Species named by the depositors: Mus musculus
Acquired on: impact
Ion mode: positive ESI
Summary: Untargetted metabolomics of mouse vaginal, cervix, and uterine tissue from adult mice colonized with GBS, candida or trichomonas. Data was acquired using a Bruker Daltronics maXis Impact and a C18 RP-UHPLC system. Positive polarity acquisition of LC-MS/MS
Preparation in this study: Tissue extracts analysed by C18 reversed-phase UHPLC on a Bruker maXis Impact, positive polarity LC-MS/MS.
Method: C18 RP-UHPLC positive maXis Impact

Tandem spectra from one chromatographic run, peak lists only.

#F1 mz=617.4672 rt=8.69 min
```text
245.9416 -> 0.03
290.9323 -> 0.03
317.1762 -> 0.14
329.9632 -> 0.04
331.9588 -> 0.09
333.9524 -> 0.05
351.9636 -> 0.07
353.9573 -> 0.05
373.9662 -> 0.04
393.9742 -> 0.16
413.9824 -> 0.11
415.9789 -> 0.13
455.9949 -> 0.20
457.9871 -> 0.05
475.9985 -> 0.16
477.9939 -> 0.32
540.0121 -> 0.81
541.0129 -> 0.04
558.0226 -> 0.32
614.4767 -> 0.05
615.4423 -> 0.18
617.4656 -> 1.00
```

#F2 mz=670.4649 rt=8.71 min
```text
117.0956 -> 0.01
157.1074 -> 0.01
175.1367 -> 0.01
184.0761 -> 0.01
389.2555 -> 0.01
447.3021 -> 0.01
505.3389 -> 0.01
563.3832 -> 0.01
622.0374 -> 0.01
667.4258 -> 0.01
667.4573 -> 0.01
667.5192 -> 0.02
667.9542 -> 0.01
668.4455 -> 0.01
668.4932 -> 0.01
670.4664 -> 1.00
```

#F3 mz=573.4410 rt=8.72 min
```text
252.8824 -> 0.01
257.0330 -> 0.02
411.3764 -> 0.01
571.4169 -> 0.08
573.4414 -> 1.00
```

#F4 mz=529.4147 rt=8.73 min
```text
109.1038 -> 0.01
184.8919 -> 0.01
526.3898 -> 0.01
527.3962 -> 0.04
529.4142 -> 1.00
```

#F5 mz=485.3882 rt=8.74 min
```text
447.3317 -> 0.01
483.3415 -> 0.02
483.3695 -> 0.02
485.3887 -> 1.00
```

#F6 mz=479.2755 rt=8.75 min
```text
476.3227 -> 0.07
477.3441 -> 0.10
479.2744 -> 1.00
```

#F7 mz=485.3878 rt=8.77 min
```text
158.9654 -> 0.04
437.3419 -> 0.04
445.3129 -> 0.04
483.3473 -> 0.11
485.3875 -> 1.00
```

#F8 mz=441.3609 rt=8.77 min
```text
423.3362 -> 0.04
425.3494 -> 0.05
438.3504 -> 0.05
439.3616 -> 0.06
441.3605 -> 1.00
```

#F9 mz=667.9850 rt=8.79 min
```text
115.0765 -> 0.35
117.0918 -> 0.28
184.0758 -> 0.21
226.9517 -> 0.15
371.2516 -> 0.17
447.2992 -> 0.35
505.3423 -> 0.19
563.3878 -> 0.17
621.4177 -> 0.16
622.0366 -> 0.55
664.4851 -> 0.53
664.9329 -> 0.13
665.5010 -> 1.00
666.4512 -> 0.50
```

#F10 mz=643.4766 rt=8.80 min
```text
184.0745 -> 0.05
226.9542 -> 0.05
305.1579 -> 0.12
317.1754 -> 0.05
345.2138 -> 0.04
505.3555 -> 0.07
640.4380 -> 0.14
640.9039 -> 0.05
641.3346 -> 0.04
641.4496 -> 0.41
641.9297 -> 0.07
643.4786 -> 1.00
```

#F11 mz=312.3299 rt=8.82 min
```text
88.0758 -> 0.15
149.0611 -> 0.02
310.3172 -> 0.02
312.3302 -> 1.00
```

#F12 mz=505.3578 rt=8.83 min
```text
184.8918 -> 0.09
249.1179 -> 0.02
252.8799 -> 0.04
437.3643 -> 0.02
460.3327 -> 0.02
461.3346 -> 0.10
462.3429 -> 0.04
465.3422 -> 0.03
502.3551 -> 0.05
502.8522 -> 0.03
503.3248 -> 0.03
503.3758 -> 0.04
503.4136 -> 0.03
505.3566 -> 1.00
```

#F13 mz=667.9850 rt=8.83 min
```text
115.0773 -> 0.20
143.1089 -> 0.27
158.9675 -> 0.13
184.0768 -> 0.14
197.0115 -> 0.10
226.9552 -> 0.15
231.1591 -> 0.11
311.1914 -> 0.11
459.3302 -> 0.13
460.3278 -> 0.10
622.0391 -> 0.35
633.4294 -> 0.12
664.4778 -> 0.25
664.9293 -> 0.20
665.4948 -> 1.00
665.9197 -> 0.11
666.4289 -> 0.21
```

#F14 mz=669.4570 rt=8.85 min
```text
143.1115 -> 0.02
184.0729 -> 0.02
197.0114 -> 0.02
226.9545 -> 0.04
387.2397 -> 0.02
619.9177 -> 0.01
622.0364 -> 0.05
633.4294 -> 0.02
634.4247 -> 0.02
665.4610 -> 0.01
666.4715 -> 0.04
666.7614 -> 0.03
667.0838 -> 0.05
667.4606 -> 0.07
667.5148 -> 0.06
667.7493 -> 0.01
669.4572 -> 1.00
```

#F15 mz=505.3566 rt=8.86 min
```text
184.8928 -> 0.10
185.8943 -> 0.04
252.8807 -> 0.06
461.3338 -> 0.05
465.3392 -> 0.03
465.3837 -> 0.03
481.3674 -> 0.04
502.3536 -> 0.05
503.3704 -> 0.05
505.3577 -> 1.00
```

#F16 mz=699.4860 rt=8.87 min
```text
117.0944 -> 0.02
133.0894 -> 0.01
158.9680 -> 0.02
175.1352 -> 0.01
226.9542 -> 0.06
261.1130 -> 0.01
311.2976 -> 0.04
331.2122 -> 0.02
349.1889 -> 0.05
350.1936 -> 0.01
362.9221 -> 0.01
401.2360 -> 0.02
459.3273 -> 0.02
505.3430 -> 0.01
666.4921 -> 0.02
667.4980 -> 0.01
669.4436 -> 0.01
696.4558 -> 0.03
696.9641 -> 0.03
697.4746 -> 0.06
697.9658 -> 0.03
699.4872 -> 1.00
```

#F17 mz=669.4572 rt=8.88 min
```text
90.9795 -> 0.03
143.1085 -> 0.12
158.9651 -> 0.03
226.9532 -> 0.07
387.2490 -> 0.03
622.0367 -> 0.11
666.4530 -> 0.11
666.5096 -> 0.09
666.7532 -> 0.04
667.0855 -> 0.06
667.4574 -> 0.17
667.5142 -> 0.15
669.4568 -> 1.00
```

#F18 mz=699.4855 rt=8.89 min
```text
117.0941 -> 0.01
158.9650 -> 0.01
175.1349 -> 0.01
184.0764 -> 0.01
226.9548 -> 0.02
311.3006 -> 0.02
349.1898 -> 0.02
389.2552 -> 0.01
401.2375 -> 0.01
447.2993 -> 0.01
505.3446 -> 0.01
563.3857 -> 0.01
621.4362 -> 0.01
666.4980 -> 0.02
679.4741 -> 0.01
696.4552 -> 0.01
696.9720 -> 0.01
697.4208 -> 0.01
697.4716 -> 0.04
697.9712 -> 0.01
699.4863 -> 1.00
```

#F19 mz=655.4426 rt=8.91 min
```text
158.9735 -> 0.03
184.0779 -> 0.03
305.1611 -> 0.08
311.2997 -> 0.09
346.7975 -> 0.03
622.4672 -> 0.12
623.4649 -> 0.05
632.4379 -> 0.05
652.0722 -> 0.03
652.3558 -> 0.02
652.4361 -> 0.09
652.7526 -> 0.03
653.1028 -> 0.03
653.4403 -> 0.25
653.9414 -> 0.08
655.4422 -> 1.00
```

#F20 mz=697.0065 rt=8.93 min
```text
117.0937 -> 0.76
157.1236 -> 0.23
175.1365 -> 0.49
186.1284 -> 0.46
226.9529 -> 0.41
233.1763 -> 0.22
291.2225 -> 0.30
313.2045 -> 0.23
331.2177 -> 0.30
389.2506 -> 0.27
401.2378 -> 0.26
447.2969 -> 0.69
448.3086 -> 0.28
505.3442 -> 0.49
563.3809 -> 0.47
621.4212 -> 0.46
664.4485 -> 0.40
664.9530 -> 0.29
679.4729 -> 0.40
693.4531 -> 0.82
694.4637 -> 1.00
695.4814 -> 0.75
```

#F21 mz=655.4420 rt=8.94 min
```text
226.9542 -> 0.03
252.8782 -> 0.03
305.1609 -> 0.06
311.2963 -> 0.04
312.2987 -> 0.03
620.3920 -> 0.02
622.4728 -> 0.14
623.4305 -> 0.02
623.4816 -> 0.03
632.4384 -> 0.09
632.9330 -> 0.03
652.0882 -> 0.03
652.4399 -> 0.11
653.3878 -> 0.06
653.4496 -> 0.17
655.4421 -> 1.00
```

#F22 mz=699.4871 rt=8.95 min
```text
117.0927 -> 0.01
175.1373 -> 0.01
186.1255 -> 0.01
226.9544 -> 0.01
389.2563 -> 0.01
447.2967 -> 0.01
505.3411 -> 0.01
696.4625 -> 0.01
697.4713 -> 0.01
699.4857 -> 1.00
```

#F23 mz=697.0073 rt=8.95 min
```text
117.0929 -> 0.08
157.1059 -> 0.07
175.1340 -> 0.23
186.1232 -> 0.09
215.1541 -> 0.07
233.1761 -> 0.10
313.1998 -> 0.09
331.2162 -> 0.12
389.2498 -> 0.09
437.2224 -> 0.11
438.2263 -> 0.06
447.2955 -> 0.16
505.3483 -> 0.25
506.3456 -> 0.09
563.3799 -> 0.16
621.4267 -> 0.15
664.4485 -> 0.10
664.9456 -> 0.06
679.4677 -> 0.08
693.4647 -> 0.77
694.4636 -> 1.00
695.4731 -> 0.32
```

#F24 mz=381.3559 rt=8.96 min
```text
81.0707 -> 0.30
133.1010 -> 0.49
145.1016 -> 1.00
159.1185 -> 0.70
184.8885 -> 0.47
381.3587 -> 0.37
```

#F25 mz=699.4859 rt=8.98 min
```text
117.0922 -> 0.01
175.1353 -> 0.01
226.9547 -> 0.01
349.1917 -> 0.01
389.2548 -> 0.01
447.2956 -> 0.01
505.3407 -> 0.01
563.3834 -> 0.01
621.4285 -> 0.01
696.4633 -> 0.01
697.4838 -> 0.01
699.4862 -> 1.00
```

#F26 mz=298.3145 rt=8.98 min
```text
184.8914 -> 0.25
298.3145 -> 1.00
```

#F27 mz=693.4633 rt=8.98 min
```text
117.0910 -> 0.11
157.1043 -> 0.05
175.1179 -> 0.04
175.1360 -> 0.10
186.1244 -> 0.03
216.9223 -> 0.06
226.9558 -> 0.06
389.2544 -> 0.05
437.2193 -> 0.08
438.2218 -> 0.04
447.3006 -> 0.08
505.3598 -> 0.14
506.3599 -> 0.07
563.3732 -> 0.06
621.4254 -> 0.07
679.4753 -> 0.06
690.4620 -> 0.11
691.4745 -> 0.19
693.4617 -> 1.00
```

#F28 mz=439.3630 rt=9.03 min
```text
109.1008 -> 0.04
121.1031 -> 0.06
137.1327 -> 0.05
149.0972 -> 0.11
215.1836 -> 0.04
269.2242 -> 0.03
287.2412 -> 0.07
301.2236 -> 0.04
421.3455 -> 0.04
439.3610 -> 1.00
```

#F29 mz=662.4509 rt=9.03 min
```text
184.0717 -> 0.04
226.9475 -> 0.04
252.8787 -> 0.06
320.8662 -> 0.04
658.9404 -> 0.09
659.4641 -> 0.22
659.5090 -> 0.17
659.9359 -> 0.04
660.4634 -> 0.13
660.9460 -> 0.04
662.4526 -> 1.00
```

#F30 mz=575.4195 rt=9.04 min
```text
129.9882 -> 0.07
158.9673 -> 0.08
184.8920 -> 0.07
216.9215 -> 0.05
346.7922 -> 0.08
473.2798 -> 0.05
529.3456 -> 0.05
572.4633 -> 0.07
573.1751 -> 0.06
573.3889 -> 0.19
575.4135 -> 1.00
```

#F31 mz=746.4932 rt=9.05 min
```text
200.9543 -> 0.12
216.9250 -> 0.07
252.8765 -> 0.06
336.9376 -> 0.08
393.2158 -> 0.06
659.4345 -> 0.06
743.5200 -> 0.22
744.4851 -> 0.11
744.5598 -> 0.09
746.4929 -> 1.00
```

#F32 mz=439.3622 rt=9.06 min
```text
95.0861 -> 0.06
109.1029 -> 0.07
121.1041 -> 0.09
123.1201 -> 0.05
133.1026 -> 0.04
137.0977 -> 0.04
147.1199 -> 0.04
149.0974 -> 0.09
159.1187 -> 0.04
184.8915 -> 0.05
187.1507 -> 0.05
199.1507 -> 0.04
205.1991 -> 0.04
215.1750 -> 0.04
233.1558 -> 0.06
233.1971 -> 0.05
269.2260 -> 0.04
287.2431 -> 0.04
301.2205 -> 0.09
405.3509 -> 0.04
423.3631 -> 0.05
439.3615 -> 1.00
```

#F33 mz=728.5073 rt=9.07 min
```text
90.9788 -> 0.01
184.0772 -> 0.02
186.1271 -> 0.01
226.9581 -> 0.03
320.8705 -> 0.05
388.8553 -> 0.02
456.8487 -> 0.01
599.4393 -> 0.01
600.4485 -> 0.01
698.4724 -> 0.02
698.9791 -> 0.02
699.4838 -> 0.02
724.4574 -> 0.01
724.9813 -> 0.16
725.4121 -> 0.02
725.4783 -> 0.11
725.9725 -> 0.04
726.4682 -> 0.03
726.5619 -> 0.02
728.5081 -> 1.00
```

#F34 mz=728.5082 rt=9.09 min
```text
158.9681 -> 0.01
184.0763 -> 0.01
184.8905 -> 0.01
226.9532 -> 0.01
233.1778 -> 0.01
252.8793 -> 0.01
313.2050 -> 0.01
320.8677 -> 0.03
388.8562 -> 0.01
447.3013 -> 0.02
456.8485 -> 0.01
563.3962 -> 0.01
599.4333 -> 0.01
621.4286 -> 0.01
724.4660 -> 0.01
724.8375 -> 0.01
724.9725 -> 0.08
725.4788 -> 0.07
725.9771 -> 0.03
726.4738 -> 0.03
727.0079 -> 0.01
728.5074 -> 1.00
```

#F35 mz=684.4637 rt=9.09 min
```text
184.0763 -> 0.03
661.4623 -> 0.04
662.4531 -> 0.04
680.9555 -> 0.16
681.4559 -> 0.17
681.9490 -> 0.03
682.4649 -> 0.05
682.5071 -> 0.05
684.4629 -> 1.00
```

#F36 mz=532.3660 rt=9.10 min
```text
90.9781 -> 0.09
158.9656 -> 0.12
184.8942 -> 0.14
489.3428 -> 0.15
530.3966 -> 0.12
532.3675 -> 1.00
```

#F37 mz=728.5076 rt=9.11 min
```text
117.0920 -> 0.01
175.1335 -> 0.01
226.9505 -> 0.01
320.8684 -> 0.01
331.2130 -> 0.01
388.8544 -> 0.01
389.2565 -> 0.01
447.2964 -> 0.01
505.3366 -> 0.01
563.3832 -> 0.01
599.4336 -> 0.01
621.4207 -> 0.01
679.4651 -> 0.01
724.9810 -> 0.03
725.4782 -> 0.02
725.9832 -> 0.01
728.5076 -> 1.00
```

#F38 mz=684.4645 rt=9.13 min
```text
87.0446 -> 0.03
90.9792 -> 0.02
143.1088 -> 0.02
157.1231 -> 0.03
158.9658 -> 0.04
216.9256 -> 0.03
226.9536 -> 0.07
661.4541 -> 0.05
661.9636 -> 0.04
680.9519 -> 0.16
681.4526 -> 0.16
681.9493 -> 0.05
682.3726 -> 0.02
682.4417 -> 0.03
682.5206 -> 0.03
684.4624 -> 1.00
```

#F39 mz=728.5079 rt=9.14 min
```text
117.0925 -> 0.01
175.1362 -> 0.01
186.1254 -> 0.01
226.9547 -> 0.01
389.2567 -> 0.01
447.2972 -> 0.01
505.3428 -> 0.01
563.3837 -> 0.01
621.4279 -> 0.01
724.9792 -> 0.01
725.4931 -> 0.01
728.5081 -> 1.00
```

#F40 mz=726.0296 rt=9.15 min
```text
117.0917 -> 0.80
157.1097 -> 0.25
175.1355 -> 0.38
186.1242 -> 0.28
226.9524 -> 0.22
233.1804 -> 0.33
313.2050 -> 0.20
320.8662 -> 0.27
371.2449 -> 0.19
388.8585 -> 0.17
389.2554 -> 0.46
447.2982 -> 0.45
448.3045 -> 0.18
505.3387 -> 0.40
563.3869 -> 0.32
619.4127 -> 0.17
621.4280 -> 0.59
622.4293 -> 0.16
679.4626 -> 0.28
723.4019 -> 0.34
724.4081 -> 0.23
724.4787 -> 1.00
```

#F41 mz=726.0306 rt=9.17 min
```text
117.0927 -> 0.61
175.1360 -> 0.50
186.1282 -> 0.48
226.9550 -> 0.29
233.1774 -> 0.25
313.2015 -> 0.30
320.8660 -> 0.27
331.2141 -> 0.29
389.2590 -> 0.70
390.2588 -> 0.32
447.2982 -> 1.00
448.2998 -> 0.16
505.3352 -> 0.61
563.3830 -> 0.62
564.3854 -> 0.21
621.4247 -> 0.38
622.4302 -> 0.20
679.4638 -> 0.41
723.4009 -> 0.40
723.4825 -> 0.43
724.3912 -> 0.21
724.4728 -> 0.82
```

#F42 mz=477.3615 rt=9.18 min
```text
475.3189 -> 0.07
475.8126 -> 0.06
477.3609 -> 1.00
```

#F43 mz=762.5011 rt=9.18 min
```text
158.9629 -> 0.06
184.0755 -> 0.09
216.9244 -> 0.07
226.9537 -> 0.28
352.8028 -> 0.04
727.4962 -> 0.05
728.0042 -> 0.08
728.5063 -> 1.00
729.0105 -> 0.77
729.5117 -> 0.45
730.0080 -> 0.10
759.5546 -> 0.14
760.4992 -> 0.06
760.5724 -> 0.12
762.5096 -> 0.06
```

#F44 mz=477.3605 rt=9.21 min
```text
250.0713 -> 0.07
305.1328 -> 0.16
306.1374 -> 0.13
307.1375 -> 0.04
361.1985 -> 0.13
362.2012 -> 0.29
363.2038 -> 0.10
418.2621 -> 0.13
475.3216 -> 0.08
477.3604 -> 1.00
```

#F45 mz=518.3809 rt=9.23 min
```text
305.1327 -> 0.23
306.1371 -> 0.05
361.1969 -> 1.00
362.2028 -> 0.27
417.2610 -> 0.58
418.2636 -> 0.16
451.3807 -> 0.07
473.3246 -> 0.29
474.3278 -> 0.13
```

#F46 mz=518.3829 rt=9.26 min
```text
129.9901 -> 0.05
158.9654 -> 0.06
184.8908 -> 0.08
226.9544 -> 0.05
261.1493 -> 0.13
305.1322 -> 0.24
361.1987 -> 1.00
362.1997 -> 0.25
417.2613 -> 0.38
418.2633 -> 0.13
451.3851 -> 0.07
473.3240 -> 0.25
474.3243 -> 0.11
```

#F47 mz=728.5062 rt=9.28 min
```text
90.9775 -> 0.04
158.9663 -> 0.04
216.9288 -> 0.04
226.9560 -> 0.06
252.8783 -> 0.05
320.8685 -> 0.09
388.8577 -> 0.05
447.2982 -> 0.03
456.8425 -> 0.03
605.5620 -> 0.03
627.5408 -> 0.03
691.4908 -> 0.03
725.3828 -> 0.03
725.4854 -> 0.06
725.5453 -> 0.06
726.4924 -> 0.12
726.9957 -> 0.07
728.5051 -> 1.00
```

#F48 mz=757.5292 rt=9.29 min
```text
157.1137 -> 0.01
158.9680 -> 0.01
175.1345 -> 0.02
184.0756 -> 0.02
216.9206 -> 0.02
226.9529 -> 0.03
233.1771 -> 0.01
352.9027 -> 0.01
389.2577 -> 0.01
420.8869 -> 0.01
447.2963 -> 0.01
563.3785 -> 0.01
621.4321 -> 0.01
679.4692 -> 0.01
727.4964 -> 0.01
754.5054 -> 0.03
754.5585 -> 0.02
755.4828 -> 0.01
755.5349 -> 0.02
755.5747 -> 0.04
756.0059 -> 0.01
757.5287 -> 1.00
```

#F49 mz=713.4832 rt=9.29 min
```text
129.9898 -> 0.02
158.9672 -> 0.03
184.0734 -> 0.02
226.9553 -> 0.04
623.4771 -> 0.02
690.4797 -> 0.05
710.4700 -> 0.05
710.5090 -> 0.04
711.4943 -> 0.06
711.5452 -> 0.05
713.4833 -> 1.00
```

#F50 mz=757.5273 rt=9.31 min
```text
117.0934 -> 0.01
157.1036 -> 0.01
158.9662 -> 0.01
175.1350 -> 0.01
184.0762 -> 0.01
186.1255 -> 0.01
216.9249 -> 0.01
226.9544 -> 0.02
233.1752 -> 0.01
447.2975 -> 0.01
505.3401 -> 0.01
563.3865 -> 0.01
753.9991 -> 0.01
754.5314 -> 0.01
755.5678 -> 0.02
757.5292 -> 1.00
```

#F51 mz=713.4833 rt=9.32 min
```text
90.9767 -> 0.02
158.9682 -> 0.04
200.9560 -> 0.02
216.9248 -> 0.03
226.9530 -> 0.05
690.4692 -> 0.02
709.9782 -> 0.03
710.5004 -> 0.02
710.5304 -> 0.03
711.0063 -> 0.02
711.4842 -> 0.06
711.5379 -> 0.04
713.4843 -> 1.00
```

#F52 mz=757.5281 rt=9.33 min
```text
117.0914 -> 0.01
175.1346 -> 0.01
186.1265 -> 0.01
226.9540 -> 0.01
389.2578 -> 0.01
447.2980 -> 0.01
505.3404 -> 0.01
563.3837 -> 0.01
621.4220 -> 0.01
755.5263 -> 0.01
755.5698 -> 0.01
757.5279 -> 1.00
```

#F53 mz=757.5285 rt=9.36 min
```text
117.0925 -> 0.01
175.1349 -> 0.01
226.9543 -> 0.01
447.2986 -> 0.01
505.3401 -> 0.01
563.3821 -> 0.01
621.4286 -> 0.01
679.4700 -> 0.01
757.5281 -> 1.00
```

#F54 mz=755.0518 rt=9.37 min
```text
117.0916 -> 0.45
157.1041 -> 0.43
175.1346 -> 0.71
186.1263 -> 0.50
215.1489 -> 0.30
226.9534 -> 0.38
233.1766 -> 0.51
331.2166 -> 0.28
389.2563 -> 0.86
390.2598 -> 0.26
447.2970 -> 0.97
505.3388 -> 1.00
506.3430 -> 0.29
563.3774 -> 0.75
621.4238 -> 0.51
622.4265 -> 0.33
679.4707 -> 0.54
680.4683 -> 0.23
737.5098 -> 0.50
751.5261 -> 0.64
752.5334 -> 0.55
753.5356 -> 0.36
```

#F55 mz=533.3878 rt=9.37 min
```text
90.9780 -> 0.05
158.9670 -> 0.05
184.8918 -> 0.04
226.9532 -> 0.07
531.3184 -> 0.04
531.3931 -> 0.63
533.3873 -> 1.00
```

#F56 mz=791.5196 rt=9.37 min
```text
226.9527 -> 0.07
605.5555 -> 0.12
606.5568 -> 0.06
756.5276 -> 0.07
757.5279 -> 1.00
758.0306 -> 0.80
758.5320 -> 0.54
759.0394 -> 0.12
759.5478 -> 0.04
788.5934 -> 0.04
789.5800 -> 0.09
```

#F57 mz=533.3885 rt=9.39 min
```text
90.9785 -> 0.05
158.9633 -> 0.10
184.8902 -> 0.05
226.9546 -> 0.09
531.3914 -> 0.81
533.3873 -> 1.00
```

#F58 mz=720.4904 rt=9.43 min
```text
90.9795 -> 0.07
101.0626 -> 0.07
158.9674 -> 0.13
226.9537 -> 0.29
252.8812 -> 0.11
320.8684 -> 0.15
378.8263 -> 0.07
717.4467 -> 0.12
717.4916 -> 0.23
717.5495 -> 0.27
718.4901 -> 0.13
718.5575 -> 0.16
718.9796 -> 0.06
720.4884 -> 1.00
```

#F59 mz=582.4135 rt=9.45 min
```text
90.9779 -> 0.08
107.9679 -> 0.05
129.9913 -> 0.05
158.9673 -> 0.10
184.8910 -> 0.09
226.9537 -> 0.11
243.9404 -> 0.05
252.8805 -> 0.05
310.8423 -> 0.04
320.8682 -> 0.04
579.4084 -> 0.08
579.9055 -> 0.05
580.4172 -> 0.25
582.4113 -> 1.00
```

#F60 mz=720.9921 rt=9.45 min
```text
90.9799 -> 0.15
158.9665 -> 0.27
216.9232 -> 0.14
226.9549 -> 0.50
242.9264 -> 0.13
252.8777 -> 0.12
265.9645 -> 0.09
312.8310 -> 0.09
320.8718 -> 0.19
346.7941 -> 0.09
605.5582 -> 0.09
717.4943 -> 0.23
717.5448 -> 0.18
718.5056 -> 0.33
718.5629 -> 0.21
719.4715 -> 0.27
720.9907 -> 1.00
```
